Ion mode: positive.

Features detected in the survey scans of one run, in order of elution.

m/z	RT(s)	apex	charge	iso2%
214.918	2	3.3e4	-	-
257.979	6	7.8e3	-	-
279.096	7	7.2e3	-	-
237.074	7	4.8e3	-	-
257.975	8	7.2e3	-	-
177.951	9	7.8e3	-	-
279.096	11	7.4e3	-	-
272.936	12	5.9e3	-	-
218.977	12	5.1e3	-	-
220.169	12	4.5e3	-	-
236.999	14	4.5e3	-	-
129.978	14	4.5e3	-	-
257.979	15	7.3e3	-	-
220.023	15	7.3e3	-	-
295.119	16	1.3e4	1	67
305.149	17	7.8e3	1	-
265.143	17	7.8e3	-	-
259.143	17	6.6e3	-	-
129.137	17	2.9e4	1	-
146.164	17	2.7e4	1	-
112.111	17	2.4e4	1	-
257.975	18	2.5e4	-	-
215.224	18	8.9e3	-	-
274.965	18	7.9e3	-	-
204.045	18	5.8e3	-	-
187.057	18	3.6e4	1	15
255.942	18	1.7e4	-	-
300.075	18	9.1e3	-	-
168.025	18	9.0e3	-	-
145.007	18	8.6e3	-	-
159.559	18	7.1e3	-	-
186.035	18	6.1e3	-	-
177.570	18	4.5e3	-	-
82.013	18	4.2e4	1	-
151.035	18	4.2e4	1	15
301.038	18	3.3e4	1	32
169.045	18	2.8e4	1	14
198.940	18	2.7e4	1	-
146.028	18	2.1e4	-	-
245.234	18	1.4e4	-	-
200.974	18	1.3e4	-	-
323.093	18	1.2e4	1	-
126.997	18	1.1e4	-	-
168.566	18	1.0e4	-	-
341.103	18	9.3e3	-	-
73.531	18	7.9e3	-	-
195.993	18	7.6e3	-	-
274.968	18	7.3e3	-	-
239.032	18	6.1e3	-	-
282.064	18	5.8e3	-	-
239.966	19	3.1e4	-	-
126.102	19	2.7e4	-	-
342.103	19	6.3e3	-	-
215.089	19	2.9e4	-	-
84.080	19	2.1e4	-	-
299.042	19	1.1e4	-	-
171.148	19	6.0e3	-	-
304.894	19	3.6e4	-	-
322.866	20	2.7e4	-	-
436.946	20	1.8e4	-	-
189.159	20	1.7e4	-	-
191.077	20	1.6e4	-	-
578.941	20	1.5e4	-	-
456.846	20	1.3e4	-	-
572.920	20	1.2e4	-	-
338.843	20	1.1e4	-	-
459.103	20	9.7e3	-	-
556.785	20	9.4e3	-	-
474.817	20	6.2e3	-	-
692.760	20	4.8e3	-	-
478.840	20	3.8e4	-	-
528.758	20	3.1e4	-	-
444.797	20	2.8e4	-	-
390.949	20	2.7e4	-	-
124.922	20	2.7e4	-	-
342.862	20	2.5e4	-	-
306.988	20	2.4e4	-	-
662.738	20	2.4e4	-	-
594.749	20	2.3e4	-	-
562.802	20	2.3e4	-	-
216.014	20	2.3e4	-	-
526.924	20	2.1e4	-	-
626.862	20	1.6e4	-	-
678.710	20	1.6e4	-	-
188.175	20	1.5e4	-	-
542.901	20	1.4e4	-	-
376.974	20	1.4e4	-	-
192.910	20	1.3e4	-	-
360.834	20	1.3e4	-	-
460.772	20	1.3e4	-	-
580.774	20	1.2e4	-	-
714.751	20	9.5e3	-	-
387.007	20	8.8e3	-	-
462.866	20	8.4e3	-	-
628.863	20	7.5e3	-	-
275.878	20	7.4e3	-	-
392.948	20	7.2e3	-	-
284.137	20	6.3e3	-	-
383.937	20	5.2e3	-	-
308.984	20	5.1e3	-	-
252.884	20	4.9e3	-	-
544.898	20	4.8e3	-	-
418.956	20	7.1e3	-	-
214.849	21	2.7e4	-	-
213.074	21	2.0e4	-	-
203.932	21	1.9e4	-	-
180.904	21	1.2e4	-	-
217.937	21	9.2e3	-	-
203.053	21	4.2e4	-	-
158.092	21	2.9e4	-	-
110.070	21	2.9e4	-	-
399.146	21	2.9e4	1	-
206.054	21	2.7e4	-	-
185.959	21	1.9e4	-	-
321.892	21	1.8e4	-	-
484.870	21	1.3e4	-	-
457.828	21	1.2e4	-	-
162.956	21	1.2e4	-	-
369.027	21	1.1e4	-	-
385.000	21	9.9e3	-	-
189.134	21	9.5e3	-	-
441.852	21	8.9e3	-	-
305.919	21	8.6e3	-	-
174.895	21	8.0e3	-	-
169.985	21	7.7e3	-	-
374.097	21	7.3e3	-	-
124.999	21	6.2e3	-	-
430.789	21	5.5e3	-	-
577.786	21	5.4e3	-	-
593.760	21	4.9e3	-	-
339.865	21	4.8e3	-	-
157.108	21	4.7e3	-	-
341.987	21	4.5e3	-	-
348.932	22	3.9e4	-	-
336.949	22	3.0e4	-	-
320.976	22	2.0e4	-	-
483.951	22	1.6e4	-	-
511.907	22	1.5e4	-	-
366.905	22	1.3e4	-	-
137.071	22	1.1e4	-	-
499.924	22	1.0e4	-	-
467.977	22	8.3e3	-	-
350.929	22	8.2e3	-	-
646.923	22	7.9e3	-	-
304.162	22	7.1e3	-	-
461.959	22	7.0e3	-	-
630.947	22	6.4e3	-	-
414.001	22	6.0e3	-	-
489.118	22	3.8e4	1	-
84.043	22	3.6e4	-	-
527.074	22	2.3e4	1	-
126.021	22	1.7e4	-	-
102.054	22	1.3e4	-	-
511.100	22	1.2e4	1	-
359.925	22	8.8e3	-	-
377.977	22	6.8e3	-	-
362.008	22	6.5e3	-	-
409.002	22	5.6e3	-	-
300.995	22	5.5e3	-	-
234.097	22	5.5e3	-	-
419.860	22	5.1e3	-	-
565.025	22	4.9e3	-	-
381.082	22	3.9e4	1	7
344.087	22	3.1e4	-	-
340.021	22	1.8e4	-	-
365.107	22	1.4e4	-	-
381.963	22	1.1e4	-	-
324.048	22	8.0e3	-	-
80.972	22	6.4e3	-	-
520.156	22	5.4e3	-	-
397.879	22	5.1e3	-	-
435.834	22	4.7e3	-	-
456.910	22	4.6e3	-	-
114.065	22	1.7e4	-	-
310.115	22	9.0e3	-	-
414.974	22	8.3e3	-	-
746.219	22	7.6e3	1	-
129.065	22	6.1e3	-	-
274.093	23	3.6e4	-	-
449.081	23	3.6e4	1	-
332.096	23	2.9e4	-	-
244.078	23	1.6e4	-	-
427.310	23	1.4e4	-	-
228.978	23	1.3e4	-	-
138.054	23	1.1e4	-	-
503.008	23	1.0e4	-	-
487.033	23	1.0e4	-	-
422.109	23	8.7e3	-	-
584.163	23	8.1e3	1	-
300.058	23	7.3e3	-	-
370.053	23	7.1e3	-	-
386.026	23	6.5e3	-	-
352.064	23	5.8e3	-	-
705.191	23	3.7e4	1	12
298.055	23	3.4e4	-	-
171.148	23	1.2e4	-	-
317.195	23	8.1e3	-	-
563.020	23	5.7e3	-	-
543.138	23	5.1e3	-	-
70.064	23	4.8e3	-	-
